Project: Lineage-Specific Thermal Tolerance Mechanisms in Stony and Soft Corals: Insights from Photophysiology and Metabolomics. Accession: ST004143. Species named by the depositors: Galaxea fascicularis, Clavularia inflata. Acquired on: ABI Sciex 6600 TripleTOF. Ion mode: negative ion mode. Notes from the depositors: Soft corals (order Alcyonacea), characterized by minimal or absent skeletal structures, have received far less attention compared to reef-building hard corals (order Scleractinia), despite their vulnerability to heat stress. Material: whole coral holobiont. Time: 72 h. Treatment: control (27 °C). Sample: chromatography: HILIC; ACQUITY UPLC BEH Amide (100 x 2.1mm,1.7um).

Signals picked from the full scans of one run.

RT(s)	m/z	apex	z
409	740.670	3.2e6	-
409	784.628	2.2e6	-
409	1024.527	1.8e6	-
409	1002.547	1.8e6	-
409	773.639	1.5e6	-
409	642.697	1.5e6	-
409	904.576	1.4e6	1
409	781.622	1.4e6	-
409	770.632	1.2e6	-
409	1046.508	1.1e6	-
409	759.639	9.9e5	-
409	631.705	9.5e5	1
409	980.564	9.5e5	-
409	792.612	8.9e5	-
409	639.692	8.2e5	-
409	78.958	8.0e5	-
409	380.810	7.2e5	-
409	650.682	7.2e5	-
409	1040.495	6.6e5	-
410	260.874	1.1e7	-
410	99.020	9.7e6	-
410	149.995	7.2e6	1
410	316.869	3.8e6	-
410	320.882	2.4e6	1
410	176.934	1.9e6	-
410	205.000	1.8e6	-
410	156.927	1.4e6	-
410	923.552	1.2e6	-
410	159.938	8.2e5	-
410	538.722	6.8e5	-
411	91.030	7.0e6	1
411	82.041	5.0e6	-
411	298.859	3.4e6	-
411	402.806	6.8e5	-
411	544.736	6.7e5	-
411	223.976	3.4e6	-
411	282.856	2.9e6	-
411	342.864	2.7e6	1
412	364.859	1.1e6	-
413	240.871	1.4e6	-
413	238.871	1.0e6	-
413	237.871	9.2e5	-
413	234.872	7.6e5	-
413	424.868	1.3e6	1
415	506.871	6.5e5	-
419	333.059	5.8e6	1
419	82.030	2.7e6	-
421	116.025	2.6e6	-
421	415.146	5.5e6	1
421	177.041	1.3e6	-
423	99.020	8.9e6	-
425	300.049	7.7e5	-
426	82.041	4.7e6	-
429	82.030	2.3e6	-
430	82.041	4.7e6	-
430	112.015	3.2e6	-
430	299.006	1.1e6	-
431	381.009	6.9e5	-
431	82.030	2.6e6	1
432	447.035	9.2e5	-
433	98.025	2.0e6	-
436	365.032	1.2e6	-
437	116.929	1.3e7	-
437	106.041	5.7e6	-
437	122.036	1.4e6	-
437	99.020	8.7e6	-
441	341.109	2.3e6	1
443	99.020	9.1e6	-
443	109.041	1.8e6	-
445	116.929	9.6e6	-
447	106.041	5.6e6	-
447	75.009	1.7e6	-
448	82.030	2.7e6	-
449	112.015	3.2e6	1
449	106.041	5.7e6	-
451	79.030	3.7e6	-
453	82.041	4.7e6	-
453	115.051	2.3e6	-
455	116.025	2.7e6	-
455	109.041	2.0e6	-
455	98.025	2.0e6	-
455	113.036	1.8e6	-
455	90.010	1.7e6	-
455	168.015	9.5e5	-
459	82.041	4.6e6	-
459	109.041	1.9e6	-
461	115.051	2.4e6	-
462	116.025	2.4e6	-
463	75.009	1.5e6	-
465	122.036	1.3e6	-
465	89.015	1.3e6	-
467	91.030	6.5e6	-
469	75.009	1.6e6	-
471	89.015	1.2e6	-
474	122.036	1.4e6	-
475	115.051	2.0e6	-
475	90.010	1.4e6	-
475	87.020	4.5e6	-
475	100.004	1.6e6	-
475	95.025	1.6e6	-
